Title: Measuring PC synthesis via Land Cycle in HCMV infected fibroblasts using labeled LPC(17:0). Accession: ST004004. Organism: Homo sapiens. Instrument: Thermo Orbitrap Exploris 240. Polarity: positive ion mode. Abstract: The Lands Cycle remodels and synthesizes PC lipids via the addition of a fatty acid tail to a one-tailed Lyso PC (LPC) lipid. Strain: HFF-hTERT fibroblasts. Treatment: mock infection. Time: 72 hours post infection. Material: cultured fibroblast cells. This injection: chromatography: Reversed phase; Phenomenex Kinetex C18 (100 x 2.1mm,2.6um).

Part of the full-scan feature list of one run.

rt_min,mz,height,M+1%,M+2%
2.74,280.2634,6.2e4,-,-
2.75,390.1700,1.9e5,-,-
2.78,721.0411,6.0e4,-,-
2.80,387.2848,5.9e4,-,-
2.80,818.3581,5.3e4,-,-
2.82,870.2954,9.6e4,-,-
2.84,790.5878,5.3e5,45,16
2.84,273.0909,2.0e5,19,-
2.84,789.2108,8.2e4,-,-
2.84,1380.3396,6.5e4,-,-
2.88,200.2009,4.2e5,20,-
2.88,871.2988,6.0e4,-,-
2.91,315.1954,6.6e4,-,-
2.92,237.1849,1.0e5,-,-
2.92,395.7981,9.2e4,-,-
2.93,332.3311,8.2e4,-,-
2.93,357.1471,6.7e4,-,-
2.97,283.0787,7.2e4,-,-
3.02,796.5410,8.6e4,-,-
3.07,345.1849,2.0e5,-,-
3.07,486.2123,1.0e5,29,-
3.08,708.4890,1.5e5,36,9
3.08,752.5150,1.1e5,41,-
3.12,1024.2764,1.7e5,-,-
3.12,664.4631,1.6e5,40,-
3.12,848.6295,1.4e5,56,-
3.12,301.1409,8.8e4,-,-
3.15,1027.2257,2.2e5,60,18
3.17,1023.2737,5.3e5,-,-
3.17,371.1012,3.0e5,25,-
3.19,636.2075,3.8e5,39,-
3.19,620.4368,1.7e5,-,-
3.19,361.2221,1.1e5,23,-
3.21,849.1158,1.2e5,-,-
3.21,282.2790,6.2e4,-,-
3.22,383.2041,1.6e5,-,-
3.22,641.1629,1.2e5,-,-
3.25,619.1808,6.6e4,-,-
3.25,621.4401,6.4e4,21,-
3.29,399.2507,2.5e5,21,-
3.29,576.4107,1.5e5,36,-
3.29,532.3845,1.0e5,35,-
3.33,371.1627,6.6e4,-,-
3.39,488.3582,7.2e4,-,-
3.43,444.3320,1.1e5,30,-
3.47,400.3058,1.9e5,-,-
3.55,383.2792,7.6e4,-,-
3.56,356.2795,1.0e5,-,-
3.56,468.3085,6.2e4,-,-
3.58,770.1784,6.9e4,-,-
3.58,850.1191,6.4e4,58,-
3.60,807.1314,2.2e5,44,13
3.60,906.6710,6.0e4,-,-
3.62,876.1346,6.4e4,61,-
3.63,859.1445,9.8e4,-,-
3.65,769.1748,1.3e5,-,-
3.67,870.2957,1.0e5,60,-
3.76,1214.3130,1.9e5,-,-
3.88,1216.3194,6.1e4,-,-
3.97,1215.3162,1.5e5,-,-
3.99,494.3241,2.2e5,-,-
4.02,329.2111,1.4e5,-,-
4.02,528.2720,8.4e4,-,-
4.03,403.2327,1.4e5,28,-
4.04,425.2146,1.4e5,26,-
4.07,495.3275,6.2e4,-,-
4.08,618.3999,7.0e4,-,-
4.14,964.7131,5.5e4,-,-
4.15,1041.1580,1.2e5,52,29
4.15,523.3224,6.3e4,-,-
4.15,1051.1872,5.8e4,52,-
4.15,1045.1700,5.6e4,56,-
4.15,302.3053,5.5e4,-,-
4.17,999.1731,1.3e5,58,19
4.17,548.2747,8.3e4,-,-
4.17,1068.1773,6.7e4,-,-
4.17,385.1784,6.1e4,-,-
4.19,522.3189,2.3e5,-,-
4.19,981.2529,1.9e5,-,-
4.19,1062.3384,7.2e4,-,-
4.19,568.3395,6.4e4,-,-
4.21,545.3430,7.5e4,-,-
4.22,526.2928,1.5e5,33,-
4.24,546.2567,8.6e4,-,-
4.25,828.2490,1.9e5,50,21
4.25,1406.3557,1.7e5,-,-
4.25,385.2738,6.0e4,-,-
4.25,1233.2018,5.7e4,83,66
4.26,502.2928,2.8e5,35,-
4.26,524.2747,2.1e5,31,-
4.26,520.3947,7.5e4,-,-
4.26,1408.3619,6.5e4,-,-
4.28,833.2045,9.5e4,41,-
4.28,361.2737,8.5e4,-,-
4.29,544.3397,1.7e5,-,-
4.29,323.2554,8.4e4,-,-
4.29,390.1701,6.4e4,-,-
4.30,1407.3591,1.3e5,-,-
4.30,321.2398,7.9e4,-,-
4.32,520.3397,1.1e5,-,-
